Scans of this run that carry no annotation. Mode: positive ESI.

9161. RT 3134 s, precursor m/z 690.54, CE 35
528.37 999
672.83 130
575.63 97
671.64 66
510.56 58
632.64 32

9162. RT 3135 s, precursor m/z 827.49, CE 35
519.41 999
549.43 329
520.43 124
548.72 82
809.49 47
331.25 45
547.54 32
521.38 32

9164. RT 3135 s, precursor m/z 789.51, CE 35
533.41 999
497.45 345
534.41 48

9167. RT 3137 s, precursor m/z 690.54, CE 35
528.39 999
672.81 130
575.63 84
671.68 69
510.58 45

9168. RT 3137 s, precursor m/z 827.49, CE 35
519.39 999
549.42 437
520.41 115
331.29 65
548.58 64

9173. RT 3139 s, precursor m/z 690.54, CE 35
528.41 999
673.11 89
575.60 75
510.59 47
672.40 41

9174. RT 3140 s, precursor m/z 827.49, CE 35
519.41 999
549.38 597
520.43 100
548.70 70
331.33 57
809.54 46

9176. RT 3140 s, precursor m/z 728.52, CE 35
711.51 999
599.57 908
710.78 821
709.60 454
598.94 302
705.00 184
693.80 159
666.75 120
665.69 104
601.90 103
669.76 100
683.60 96
430.84 91
630.45 89
547.46 78
507.27 76
692.57 76
681.99 75
615.56 63
664.22 61
389.57 61
567.52 61

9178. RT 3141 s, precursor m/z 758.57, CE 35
739.55 999
741.42 955
599.62 946
738.76 886
721.39 651
699.67 533
740.51 511
500.37 508
697.78 488
723.47 457
571.63 417
502.52 413
503.49 413
483.51 388
711.60 336
496.53 328
511.68 325
682.05 323
742.37 313
570.47 307
467.18 290
615.48 285

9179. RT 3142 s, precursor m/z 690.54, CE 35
528.36 999
673.02 150
575.59 60
510.56 55
671.39 35
672.01 35

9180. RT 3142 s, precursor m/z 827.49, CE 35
519.38 999
549.29 773
520.41 105
331.41 55
550.34 47
665.55 32

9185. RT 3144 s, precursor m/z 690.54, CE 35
528.44 999
672.63 129
575.63 74
673.26 61
527.73 54
671.59 51
510.56 47
632.64 37

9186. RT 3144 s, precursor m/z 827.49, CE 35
519.43 999
549.34 649
520.43 54
550.30 39
331.27 36

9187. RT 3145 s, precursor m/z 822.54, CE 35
804.69 999
681.62 797
679.88 751
777.81 728
803.75 726
787.18 604
679.17 516
776.64 488
537.40 451
699.69 406
625.43 380
599.62 368
409.45 352
657.84 351
762.66 323
663.74 320
565.59 308
768.98 303
737.72 286
779.55 280
759.54 276
498.56 274

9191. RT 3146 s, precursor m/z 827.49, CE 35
519.42 999
549.34 524
520.52 50
331.32 42

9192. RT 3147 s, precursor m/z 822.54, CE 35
679.41 999
804.78 885
565.62 683
779.52 670
657.47 550
803.69 535
566.57 513
643.35 499
681.48 479
776.89 448
777.83 444
787.01 421
567.53 405
699.65 319
802.52 314
778.54 310
531.41 300
335.44 279
599.60 266
751.72 248
748.07 239
653.76 235

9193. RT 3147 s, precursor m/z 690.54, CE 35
528.39 999
672.71 180
575.61 113
671.72 51
510.65 49
673.48 45
645.61 39

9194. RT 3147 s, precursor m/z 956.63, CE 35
615.51 999
597.60 198
938.03 113
924.49 82
759.59 66
613.78 53
871.32 46
872.00 44
658.77 38
678.36 38
646.92 37
333.44 35
909.80 34
677.38 34
939.05 33
370.72 32
893.52 30

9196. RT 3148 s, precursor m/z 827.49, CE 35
519.45 999
549.34 407
520.42 222
550.35 103
763.52 34

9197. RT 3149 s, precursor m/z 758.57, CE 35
502.54 999
578.56 639
501.57 442
739.60 427
596.59 418
740.67 352
595.64 288
577.68 198
697.91 192
530.51 175
500.36 161
512.44 150
699.97 142
511.46 138
699.03 131
695.49 120
576.69 118
503.56 110
738.72 105
616.51 94
484.44 93
741.75 90

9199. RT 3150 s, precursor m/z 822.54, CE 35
804.60 999
565.18 740
625.68 554
803.57 465
777.78 442
678.62 376
566.55 376
679.48 323
769.49 310
786.61 306
681.62 295
787.27 279
748.28 269
775.70 232
779.43 216
680.87 214
699.84 199
620.08 190
523.47 190
762.21 184
735.70 173
632.60 172

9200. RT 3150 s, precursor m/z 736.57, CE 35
574.51 999
573.41 416
572.38 155
595.52 66
717.69 45
718.64 40
691.15 32
689.57 30

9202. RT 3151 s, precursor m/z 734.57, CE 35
572.34 999
570.45 86
621.47 31

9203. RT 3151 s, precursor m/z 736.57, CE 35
574.47 999
573.51 602
572.37 147
689.58 55
623.46 47
554.48 44
690.75 42
717.66 33

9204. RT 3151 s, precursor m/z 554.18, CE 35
371.06 999
537.34 828
536.54 802
509.33 569
535.46 412
518.84 242
355.24 214
327.29 205
493.77 204
502.87 136
381.41 117
345.12 98
489.37 98
270.25 97
286.86 94
221.30 87
491.34 86
262.58 85
207.12 81
405.23 78
234.88 74
261.29 73

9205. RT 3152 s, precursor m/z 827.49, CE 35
519.40 999
549.36 477
520.49 38
331.29 32

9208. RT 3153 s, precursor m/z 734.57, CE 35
572.48 999
571.59 140
570.39 76

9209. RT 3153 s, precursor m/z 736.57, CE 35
574.48 999
573.52 981
572.65 308
717.66 58
689.57 55
571.41 46
554.67 42
623.18 41
595.43 34

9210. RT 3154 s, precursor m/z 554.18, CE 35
371.04 999
536.55 829
537.34 827
535.49 469
509.40 244
327.21 240
518.52 234
287.23 156
493.32 147
480.59 135
403.13 107
367.25 106
422.62 103
355.09 100
473.46 90
353.43 88
280.68 85
497.85 85
267.21 81
379.32 74
494.51 69
479.25 67

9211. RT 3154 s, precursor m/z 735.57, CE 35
573.45 999
572.43 756
622.54 184
623.64 104
717.44 80
689.52 79
716.79 59
675.76 56
735.65 49
631.68 42
647.72 40
554.72 38
699.61 37
545.32 32
543.61 32

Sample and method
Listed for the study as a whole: Medicago truncatula, blank sample
Acquired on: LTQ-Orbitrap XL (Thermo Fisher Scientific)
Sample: cultivar: Jemalong A17; tissue: shoot; treatment: 18O-labeled; organism: Medicago truncatula
Study: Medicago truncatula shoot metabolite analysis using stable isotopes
